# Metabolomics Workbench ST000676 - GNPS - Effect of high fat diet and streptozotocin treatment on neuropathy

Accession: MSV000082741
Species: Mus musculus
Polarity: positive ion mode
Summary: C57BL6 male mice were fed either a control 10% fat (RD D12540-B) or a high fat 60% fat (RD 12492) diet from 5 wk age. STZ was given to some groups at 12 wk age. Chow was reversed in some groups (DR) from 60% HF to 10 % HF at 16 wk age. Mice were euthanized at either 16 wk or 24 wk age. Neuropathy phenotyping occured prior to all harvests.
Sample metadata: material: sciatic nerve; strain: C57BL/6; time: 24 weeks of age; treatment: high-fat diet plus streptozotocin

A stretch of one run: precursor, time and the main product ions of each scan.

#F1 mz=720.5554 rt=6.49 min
720.5533 999
523.4714 803
313.2740 453
285.2426 401
184.0731 350
541.4824 212
703.5332 45

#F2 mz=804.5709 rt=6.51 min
804.5680 999
605.5483 593
746.5681 229
184.0728 57
745.4745 53
621.4850 43

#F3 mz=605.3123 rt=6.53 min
605.3140 999
575.3053 321
117.0106 47
347.1756 14

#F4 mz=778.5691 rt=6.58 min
778.5641 999
637.5176 432
760.6051 174
184.0722 89
598.5576 73
720.5523 73
605.5479 35
262.2533 26
593.5367 22
580.5474 20

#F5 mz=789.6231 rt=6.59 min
604.5374 999
731.6027 400
184.0733 180
603.5332 117
648.5078 73
605.5484 67

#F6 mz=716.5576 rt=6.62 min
716.5507 999
575.5016 457
184.0730 189

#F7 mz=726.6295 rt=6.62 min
546.5231 999
264.2679 552
564.5338 388
548.5386 211
534.5229 162
252.2678 100
282.2772 75
585.5181 70
300.2885 51

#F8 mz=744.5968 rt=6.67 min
726.5873 999
744.5899 542
564.5357 478
546.5251 389
603.5259 219
264.2689 175
534.5242 79
582.5460 56
548.5413 52

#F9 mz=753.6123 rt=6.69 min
694.5131 999
570.5179 551
612.5277 53
573.5414 43

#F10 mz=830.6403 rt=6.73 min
830.6281 999
772.5806 257
645.5789 192
184.0730 103
650.6453 39
668.6564 28
632.6349 20
771.4816 16
812.6818 16
631.5563 13

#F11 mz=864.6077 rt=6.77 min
864.5959 999
766.6508 485
561.5222 190
784.6621 135
604.5964 109
846.5851 60
264.2671 52
828.5713 48
679.5611 47
782.5731 40

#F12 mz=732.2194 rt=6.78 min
184.0722 999
713.5991 110
714.6052 69
185.0753 54

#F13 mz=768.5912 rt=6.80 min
768.5825 999
627.5339 327
184.0731 161
760.5819 120

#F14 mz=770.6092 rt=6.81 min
770.6051 999
752.6032 862
590.5497 327
572.5380 270
184.0725 123
262.2521 114
761.5881 92
762.5900 81
629.5391 79
760.5863 44

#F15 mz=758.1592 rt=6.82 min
184.0724 999
185.0755 42

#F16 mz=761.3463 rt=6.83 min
184.0725 999
185.0750 232
759.1616 103
124.9998 90
184.9614 42

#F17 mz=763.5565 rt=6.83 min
184.0733 999
185.0764 486
186.0776 356
761.1588 74
187.0804 50

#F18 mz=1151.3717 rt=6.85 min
782.5673 999
760.5851 868
1151.3844 144
783.5839 67
723.5024 52
184.0706 47

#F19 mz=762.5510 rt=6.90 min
184.0735 999
185.0764 545
186.0781 284
760.1583 135
125.0005 57
385.2726 53

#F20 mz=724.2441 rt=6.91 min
361.2727 999
583.5132 683
364.2635 597
388.2651 231
386.2460 169
339.2889 139
337.2804 128
577.5192 117
279.2679 117
335.2555 102

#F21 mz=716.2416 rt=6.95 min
575.5038 999
378.2662 281
376.2621 257
575.5352 252
601.5162 251
339.2887 222
184.0748 204
377.2552 175
326.2704 163
341.2924 134

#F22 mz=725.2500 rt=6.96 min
577.5176 999
364.2679 251
361.2832 250
337.2776 191
388.2678 177
339.2862 153
575.6597 143
308.2942 105
627.5387 90
585.5320 87

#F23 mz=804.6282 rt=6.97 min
804.6329 999
624.5718 150
619.5656 107
605.5498 65
264.2682 36
642.5790 35
262.2542 31
626.5861 22
612.5706 20
786.6227 14

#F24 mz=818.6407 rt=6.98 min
633.5807 999
677.5497 515
760.5853 509
184.0726 71

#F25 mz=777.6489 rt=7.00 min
636.5413 999
388.2927 856
387.2895 695
184.0732 436
390.2833 415
391.2792 271
362.2780 209
361.2733 198
414.3107 170
592.5710 168

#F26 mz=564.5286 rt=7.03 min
546.5247 999
262.2536 553
564.5331 184
528.5112 108
264.2722 67
250.2502 50

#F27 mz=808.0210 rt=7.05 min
789.6421 999
627.5893 431
262.2522 181
263.2558 122
609.5779 114
184.0740 109
645.5939 93
749.5117 66
626.5754 44

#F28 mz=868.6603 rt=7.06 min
810.5997 999
683.5954 690
184.0738 88

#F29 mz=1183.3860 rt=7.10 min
1183.3839 999
1120.3585 396
1120.6957 143
1173.2574 112
1177.7107 99
1087.3354 87
937.1052 80
1050.1929 75
993.6516 75
289.1496 68

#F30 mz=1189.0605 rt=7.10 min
1183.3838 999
1183.7125 415
1120.3583 355
1120.6942 129
1189.0573 103
1177.7095 89
1087.3369 84
1173.2581 78
993.6514 72
1050.1924 70

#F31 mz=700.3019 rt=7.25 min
559.5213 999
390.2800 668
311.2462 634
313.2745 523
311.2663 485
388.2495 333
390.2967 292
237.2243 260
337.2724 155
327.2915 76

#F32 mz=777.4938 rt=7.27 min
386.2777 999
385.2743 915
392.2926 624
636.5437 591
393.2966 514
759.5506 108
509.2856 103
508.2797 79
635.5396 59
307.2995 53

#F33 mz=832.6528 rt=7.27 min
832.6574 999
774.5996 759
814.6510 679
652.6010 265
647.5967 219
264.2679 114
184.0725 111
634.5901 82
670.6174 39

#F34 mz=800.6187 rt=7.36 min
800.6233 999
782.6394 432
603.5336 123
620.5859 121
184.0722 119
602.5735 103
341.3034 80
337.2729 58
619.5854 41
621.5414 37

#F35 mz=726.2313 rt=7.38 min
339.2901 999
388.2668 493
337.2745 429
585.5291 396
390.2722 243
462.3035 150
587.5403 134
708.5248 117
388.2434 65
388.2906 65

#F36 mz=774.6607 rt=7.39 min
612.5905 999
594.5807 646
184.0733 587
757.6403 74
739.6267 62
576.5707 51

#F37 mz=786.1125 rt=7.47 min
184.0733 999
768.6387 354
606.5802 109
588.5731 96
767.6450 52
264.2682 40

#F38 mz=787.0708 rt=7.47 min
184.0729 999
768.6349 664
606.5801 286
588.5702 238
769.6364 178
264.2687 107
185.0760 81
787.0696 75
607.5787 54
576.5680 41

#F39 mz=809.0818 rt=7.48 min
790.6541 999
628.6015 536
264.2684 294
791.6580 254
610.5911 175
629.6049 92
646.6115 77
262.2527 53

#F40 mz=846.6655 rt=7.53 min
661.6111 999
788.6159 766
184.0727 79

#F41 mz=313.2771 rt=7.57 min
313.2741 999
149.0246 261
91.0560 145
257.2396 34
57.0733 27
205.0846 26
81.0746 25
296.2018 21
205.0979 20
239.2285 19

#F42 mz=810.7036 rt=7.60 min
792.6593 999
630.6100 393
751.5244 315
648.6259 238
627.5317 204
629.6025 104
612.5953 98
184.0729 83
605.5443 75
669.5760 69

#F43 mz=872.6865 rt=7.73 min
687.6276 999
814.6345 489
184.0728 69

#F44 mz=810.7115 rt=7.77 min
648.6260 999
630.6146 980
792.6690 757
264.2678 191
612.6016 121
629.6036 77
265.2713 62
632.6198 41

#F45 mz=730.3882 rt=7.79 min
392.2908 999
339.2881 834
589.5533 827
462.2970 282
307.2988 187
712.5621 186
294.3150 113
466.3295 93
265.2520 83
308.2946 61

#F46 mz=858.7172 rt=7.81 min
858.7082 999
673.6097 173
782.6501 38
813.6931 26
800.6538 25
841.6841 22
184.0714 19
620.5973 18
679.6417 18
59.0631 17

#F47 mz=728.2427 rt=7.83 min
339.2894 999
390.2768 443
587.5347 314
337.2784 124
726.1999 93
462.2939 49
265.2589 44
292.3038 42
710.5540 41

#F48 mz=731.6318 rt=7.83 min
339.2888 999
340.2928 955
392.2922 922
393.2961 908
590.5579 907
713.5672 172
463.3018 169
462.2983 141
308.3017 124
589.5560 106

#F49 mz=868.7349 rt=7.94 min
868.7289 999
792.6684 315
630.6161 136
810.6775 98
612.6035 34
59.0629 31
264.2686 30
648.6259 21
184.0729 13

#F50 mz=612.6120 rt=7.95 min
577.5189 999
339.2901 595
313.2740 567
595.5292 113
264.2678 98

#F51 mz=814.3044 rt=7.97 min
184.0732 999
796.6673 289
185.0762 114
634.6126 87
616.6008 69
795.6760 67
125.0001 42

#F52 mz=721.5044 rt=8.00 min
721.5082 999
606.5497 145
184.0730 70
59.0620 25
185.0739 17
579.5272 13
719.1689 8
719.2144 8
580.5627 7
580.5899 7

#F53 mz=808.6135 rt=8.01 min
628.6002 999
419.3524 959
667.5992 831
646.6155 625
390.2776 380
790.6514 358
262.2523 232
417.3310 122
264.2684 111
630.6169 105

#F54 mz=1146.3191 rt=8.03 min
1146.3285 999
1111.2866 110
371.1043 100
355.0720 81
429.0901 80
445.1191 75
503.1055 46
341.0197 28
281.0498 22
519.1312 17

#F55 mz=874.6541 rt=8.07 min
816.6489 999
689.6442 859
874.6620 619
184.0733 89

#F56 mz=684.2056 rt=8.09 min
684.2017 999
429.0922 204
341.0212 131
355.0721 86
281.0498 41
221.0841 27
400.9766 26
207.0323 19
474.9930 14
295.1051 13

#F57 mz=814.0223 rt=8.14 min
184.0731 999
651.6472 822
633.6368 498
650.6434 156
795.6771 146
632.6308 95
811.0897 53
124.9996 42

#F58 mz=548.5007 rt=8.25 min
548.5078 999
475.4104 902
419.3552 804
149.0594 334
531.4768 161
167.0689 157
107.0511 151
163.1123 70
253.2837 64
205.1233 43

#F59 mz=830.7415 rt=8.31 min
812.6867 999
650.6357 382
632.6229 243
668.6523 197
184.0724 149
649.6279 104
631.6203 83
264.2681 64
265.2705 55
648.6237 46

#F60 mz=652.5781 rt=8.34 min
634.6372 999
617.5496 177
265.2722 153
264.2694 111
616.6285 75
266.2746 55
633.6344 45
339.2878 41
